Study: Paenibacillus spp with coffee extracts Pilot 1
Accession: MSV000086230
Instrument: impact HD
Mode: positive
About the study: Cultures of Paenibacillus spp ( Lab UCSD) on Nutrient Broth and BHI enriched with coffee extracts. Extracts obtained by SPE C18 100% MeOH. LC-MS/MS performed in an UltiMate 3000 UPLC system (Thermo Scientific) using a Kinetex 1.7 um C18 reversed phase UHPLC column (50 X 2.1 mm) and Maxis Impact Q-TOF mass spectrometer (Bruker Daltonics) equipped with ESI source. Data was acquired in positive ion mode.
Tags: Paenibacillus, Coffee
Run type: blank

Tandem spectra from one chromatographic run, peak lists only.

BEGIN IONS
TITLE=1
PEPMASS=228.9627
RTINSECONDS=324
64.9325 90
88.0354 61
102.0538 63
130.0924 32
148.0570 43
181.0711 100
182.1286 35
END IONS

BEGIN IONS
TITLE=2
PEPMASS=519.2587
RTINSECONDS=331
128.9209 4
188.9435 3
225.0204 2
228.9645 2
517.3699 39
519.2573 100
END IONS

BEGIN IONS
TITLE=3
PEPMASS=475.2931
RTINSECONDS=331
104.9549 11
128.9195 5
172.9514 9
174.9860 5
251.0265 100
252.0316 18
307.0954 88
308.1006 15
325.1101 6
363.1602 76
364.1640 20
473.3396 62
END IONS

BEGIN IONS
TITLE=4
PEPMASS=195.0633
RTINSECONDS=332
70.0223 3
82.0124 3
83.0185 7
98.0223 2
109.0038 6
110.0353 32
111.0176 2
123.0087 18
138.0348 100
139.0382 8
154.0439 3
195.0635 21
END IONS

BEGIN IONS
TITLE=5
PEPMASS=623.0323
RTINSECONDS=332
228.9633 4
269.9206 6
274.9167 4
287.9331 4
289.9291 6
290.9123 5
291.9225 4
311.9337 4
329.9454 6
331.9420 13
333.9355 4
351.9488 10
353.9426 4
373.9556 4
393.9623 23
395.9571 5
411.9728 4
413.9676 13
415.9641 13
455.9810 19
457.9767 6
475.9882 24
477.9854 37
478.9839 4
540.0032 100
541.0057 11
558.0148 31
559.0161 4
623.0322 90
END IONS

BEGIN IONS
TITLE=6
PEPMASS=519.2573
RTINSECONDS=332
104.9557 2
128.9211 3
186.9711 2
188.9450 2
225.0238 1
228.9650 1
299.0498 1
517.3666 13
519.2585 100
END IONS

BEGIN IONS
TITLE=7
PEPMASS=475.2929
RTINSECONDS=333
64.9316 3
104.9561 6
174.9881 3
186.9708 3
228.9630 7
251.0288 100
252.0340 8
269.0389 3
307.0953 97
308.0995 16
325.1060 3
326.1077 4
363.1618 72
364.1640 14
419.2246 3
473.3405 24
END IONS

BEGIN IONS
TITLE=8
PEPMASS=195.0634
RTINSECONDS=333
83.0194 7
98.0233 4
109.0037 4
110.0354 34
123.0088 22
138.0348 100
139.0394 7
154.0443 6
195.0629 21
END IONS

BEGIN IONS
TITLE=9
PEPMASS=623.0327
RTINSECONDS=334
228.9624 4
269.9206 7
274.9160 3
287.9321 5
289.9268 8
290.9102 6
291.9229 4
309.9373 4
311.9343 4
329.9473 5
331.9421 11
333.9362 4
349.9529 4
351.9472 10
353.9447 4
373.9542 4
391.9624 4
393.9621 22
395.9569 4
413.9696 17
415.9660 13
455.9814 22
457.9750 5
475.9895 23
477.9851 37
478.9776 3
540.0040 100
541.0071 12
558.0148 34
559.0209 4
623.0322 96
END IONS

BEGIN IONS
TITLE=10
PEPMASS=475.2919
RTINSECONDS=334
104.9558 7
128.9199 4
147.0859 2
172.9529 3
174.9887 2
186.9689 4
195.0617 2
228.9641 5
251.0278 100
252.0312 13
253.0339 3
269.0361 3
307.0959 89
308.0989 9
325.1091 5
363.1620 74
364.1655 18
419.2318 2
420.2336 3
473.3383 13
END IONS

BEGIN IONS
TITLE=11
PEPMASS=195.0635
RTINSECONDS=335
69.0037 3
83.0192 7
98.0210 4
109.0036 4
110.0352 26
111.0179 3
123.0081 20
138.0348 100
139.0380 8
154.0460 5
195.0632 35
END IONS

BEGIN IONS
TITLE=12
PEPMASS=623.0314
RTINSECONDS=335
228.9613 4
245.9176 4
247.9138 5
248.9613 4
269.9188 4
274.9170 4
287.9318 5
289.9290 8
290.9108 5
291.9226 5
329.9447 5
331.9417 13
333.9359 7
351.9493 10
352.9319 5
353.9432 6
393.9602 26
395.9569 5
413.9691 18
415.9640 12
455.9807 19
457.9766 4
475.9872 21
477.9849 43
478.9862 5
494.0009 4
540.0034 100
541.0046 9
558.0154 29
623.0319 92
END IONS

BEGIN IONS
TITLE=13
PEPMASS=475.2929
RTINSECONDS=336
104.9558 3
147.0866 5
186.9698 4
251.0282 100
252.0328 17
269.0397 4
307.0949 98
308.0980 17
363.1613 71
364.1643 16
365.1644 3
419.2297 3
473.3417 4
END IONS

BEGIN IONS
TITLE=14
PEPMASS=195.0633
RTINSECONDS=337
70.0224 3
83.0198 7
95.0125 2
98.0215 5
109.0025 6
110.0351 23
123.0085 19
138.0345 100
139.0377 7
154.0430 3
195.0637 28
END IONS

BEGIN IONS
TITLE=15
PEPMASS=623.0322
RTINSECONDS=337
125.9569 4
228.9619 4
245.9191 4
269.9198 6
287.9326 4
289.9275 11
291.9220 5
311.9343 5
329.9443 5
331.9414 16
333.9395 5
349.9510 4
351.9491 9
353.9460 6
373.9522 5
391.9702 4
393.9614 25
395.9559 4
411.9724 4
413.9688 16
415.9644 15
416.9509 5
455.9803 23
457.9789 9
475.9871 23
477.9840 41
478.9817 4
540.0035 100
541.0099 11
558.0142 35
559.0185 5
623.0309 98
END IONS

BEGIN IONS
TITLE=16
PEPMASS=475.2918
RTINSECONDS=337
147.0865 3
174.9892 2
251.0282 100
252.0320 17
253.0331 3
269.0428 2
307.0952 82
308.0984 21
309.1010 2
363.1615 72
364.1658 15
419.2277 4
END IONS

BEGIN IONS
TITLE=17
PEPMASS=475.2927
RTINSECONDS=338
104.9560 3
174.9879 2
251.0280 100
252.0318 15
307.0952 83
308.0978 19
363.1615 65
364.1638 14
419.2265 4
END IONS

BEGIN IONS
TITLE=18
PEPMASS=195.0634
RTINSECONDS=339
70.0212 3
83.0188 6
84.0216 3
98.0231 3
109.0021 5
110.0344 29
123.0090 18
138.0344 100
139.0366 4
154.0453 3
195.0629 16
END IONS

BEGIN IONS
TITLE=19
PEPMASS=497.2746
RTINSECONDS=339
104.9551 11
186.9703 9
254.9671 4
262.9595 4
385.1498 3
441.2089 32
442.2155 10
497.2753 100
END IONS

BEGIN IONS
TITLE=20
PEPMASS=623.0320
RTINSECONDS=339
125.9581 4
228.9635 4
269.9189 7
287.9304 4
289.9280 6
291.9226 4
292.9088 4
311.9333 4
329.9466 4
331.9419 12
333.9384 4
351.9447 9
353.9471 4
373.9550 5
393.9619 22
395.9591 5
413.9689 16
415.9649 14
455.9819 20
457.9774 6
475.9866 21
477.9839 37
478.9817 5
540.0026 100
541.0046 9
558.0135 32
559.0174 4
623.0311 94
END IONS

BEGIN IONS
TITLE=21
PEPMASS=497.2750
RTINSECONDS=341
104.9552 17
172.9505 5
182.9247 4
186.9690 11
254.9598 5
441.2134 25
442.2194 9
497.2736 100
END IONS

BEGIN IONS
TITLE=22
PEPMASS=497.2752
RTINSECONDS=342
104.9553 27
172.9537 6
186.9707 24
268.9789 4
441.2115 29
442.2148 13
497.2746 100
END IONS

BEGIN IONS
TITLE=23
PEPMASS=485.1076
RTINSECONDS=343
104.9562 10
172.9546 3
175.0063 2
186.9687 3
225.0217 3
254.9618 2
268.9799 3
300.0512 2
301.0451 4
485.1081 100
END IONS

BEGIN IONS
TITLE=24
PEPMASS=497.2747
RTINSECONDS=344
104.9551 20
182.9251 4
186.9714 18
195.0627 4
254.9596 4
268.9800 6
385.1420 5
441.2097 32
442.2140 10
497.2745 100
END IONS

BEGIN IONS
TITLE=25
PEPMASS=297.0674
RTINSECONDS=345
73.0037 12
98.9373 5
151.0413 6
207.0090 15
208.9878 7
224.0074 5
225.0197 68
226.0237 7
227.0099 7
228.0176 7
248.9685 17
250.9742 6
265.0031 37
266.0022 8
266.9822 100
267.9810 18
268.9779 11
281.0358 38
282.0287 10
283.0132 99
284.0156 23
285.0176 13
END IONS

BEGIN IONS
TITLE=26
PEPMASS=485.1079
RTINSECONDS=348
90.9375 2
104.9566 15
128.9194 4
172.9535 6
182.9267 2
186.9699 8
225.0211 3
226.0344 2
227.0181 3
228.0217 3
251.0226 2
254.9625 3
268.9779 2
299.0437 3
300.0470 2
301.0457 4
485.1069 100
END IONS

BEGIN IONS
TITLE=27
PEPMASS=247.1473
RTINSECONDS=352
80.9045 5
107.0234 5
120.0464 13
124.0534 100
148.0560 21
154.0461 9
165.0851 8
END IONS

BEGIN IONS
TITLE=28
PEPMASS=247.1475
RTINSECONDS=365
80.9071 4
83.0176 5
107.0241 12
120.0459 9
124.0532 100
125.0574 5
148.0580 22
154.0459 7
165.0873 4
END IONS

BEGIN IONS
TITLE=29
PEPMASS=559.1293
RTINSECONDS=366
104.9558 2
128.9202 1
184.8618 1
186.9701 2
188.9440 1
223.0414 2
225.0268 2
226.0227 1
227.0179 1
228.9627 7
266.9891 1
268.9813 1
283.0318 1
284.9919 1
286.9878 1
299.0490 2
301.0430 4
355.0587 1
356.0642 1
357.0583 3
358.0535 1
373.0868 1
519.2633 1
559.1288 100
END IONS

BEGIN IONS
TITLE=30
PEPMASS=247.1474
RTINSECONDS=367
82.9038 8
83.0193 6
107.0226 12
120.0464 10
124.0533 100
148.0558 26
149.0594 5
154.0465 6
165.0846 7
END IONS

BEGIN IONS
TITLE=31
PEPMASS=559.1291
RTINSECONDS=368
64.9326 1
73.0034 1
104.9558 1
172.9557 1
176.0385 1
223.0428 3
224.0429 1
225.0217 2
226.0245 2
227.0187 1
228.9638 2
268.9797 1
281.0372 1
283.0292 1
284.9958 2
286.9931 2
299.0478 2
300.0460 1
301.0452 2
302.0479 1
355.0569 1
356.0588 1
357.0582 3
358.0555 1
374.0821 1
559.1290 100
END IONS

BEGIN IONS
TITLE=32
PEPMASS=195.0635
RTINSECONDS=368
83.0189 9
98.0227 6
109.0043 7
110.0357 30
123.0092 22
138.0347 100
139.0322 4
154.0441 7
195.0640 34
END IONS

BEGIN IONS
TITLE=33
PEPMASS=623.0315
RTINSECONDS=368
125.9580 4
228.9626 10
248.9613 4
287.9306 4
289.9283 8
309.9380 4
311.9357 5
329.9451 4
331.9411 13
349.9541 4
351.9493 10
353.9449 5
373.9522 5
393.9634 19
395.9555 4
413.9686 15
414.9587 4
415.9644 14
455.9798 20
457.9787 6
475.9885 25
477.9841 43
478.9840 6
540.0042 100
541.0046 12
558.0148 33
559.1285 25
560.1313 7
623.0332 93
END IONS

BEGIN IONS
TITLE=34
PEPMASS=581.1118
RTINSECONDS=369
104.9561 11
128.9196 15
136.9684 19
149.0158 8
167.0290 22
184.8653 5
186.9707 10
210.9965 19
214.9469 6
228.9632 14
239.0781 8
268.9810 9
281.0337 19
285.0183 10
286.0213 11
299.0467 49
300.0461 15
301.0450 6
301.1960 11
344.9665 9
359.0478 21
360.0458 5
361.0095 5
415.0251 14
433.0691 5
467.0948 36
468.1020 13
469.0929 10
541.1201 100
542.1176 58
543.1180 27
544.1181 12
581.1186 12
END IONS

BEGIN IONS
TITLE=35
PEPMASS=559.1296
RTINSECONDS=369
73.0028 1
91.0180 1
207.0081 1
223.0418 4
224.0444 1
225.0239 3
226.0237 1
227.0206 2
228.9613 1
268.9815 1
281.0364 1
283.0315 1
284.9930 2
285.9950 1
286.9907 3
299.0469 2
300.0472 2
301.0444 4
302.0456 1
355.0584 2
356.0610 2
357.0570 4
358.0579 1
359.0576 1
361.0167 1
373.0903 1
559.1288 100
END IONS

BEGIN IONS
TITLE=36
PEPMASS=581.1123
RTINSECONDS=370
104.9570 6
136.9689 30
147.0347 7
149.0159 15
167.0266 11
168.0278 6
186.9702 8
207.0090 5
210.9949 25
223.0428 6
225.0235 7
239.0744 9
268.9826 5
281.0335 19
283.0317 6
299.0474 60
300.0485 19
301.0466 8
301.1991 29
302.1967 7
326.9499 6
344.9673 12
355.0605 7
359.0151 10
359.0421 11
360.0467 7
415.0291 12
467.0933 27
468.0982 20
469.0975 10
541.1176 100
542.1193 55
543.1175 39
544.1152 14
545.1098 5
581.1108 11
END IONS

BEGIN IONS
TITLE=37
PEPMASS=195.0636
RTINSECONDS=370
83.0203 8
110.0353 28
123.0083 11
138.0345 100
139.0353 9
195.0631 37
END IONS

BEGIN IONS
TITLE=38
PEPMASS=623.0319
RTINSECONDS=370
228.9620 7
245.9185 3
269.9204 5
287.9315 5
289.9267 9
290.9106 4
291.9231 4
309.9365 3
311.9322 4
329.9460 4
331.9416 14
333.9361 4
351.9504 10
353.9507 4
373.9548 4
393.9626 24
395.9565 4
413.9686 13
415.9653 13
455.9817 18
457.9798 6
475.9895 20
477.9841 37
478.9772 4
540.0031 100
541.0084 9
558.0145 28
559.1278 30
560.1291 12
561.1237 4
623.0308 88
END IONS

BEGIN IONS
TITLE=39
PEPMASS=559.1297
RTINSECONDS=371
184.8639 1
208.0101 1
223.0425 2
224.0420 2
225.0255 4
226.0312 1
227.0190 3
228.9611 1
266.9844 1
268.9806 1
281.0338 1
283.0289 1
284.9943 2
285.9934 1
286.9930 2
299.0487 2
300.0499 2
301.0457 4
301.1982 1
302.0441 1
355.0577 2
356.0578 2
357.0560 4
358.0587 1
373.0848 1
559.1292 100
END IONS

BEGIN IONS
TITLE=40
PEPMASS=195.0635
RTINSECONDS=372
69.0003 5
83.0195 3
98.0197 2
110.0359 18
123.0074 12
124.0759 4
138.0348 100
139.0397 9
154.0457 3
195.0622 20
END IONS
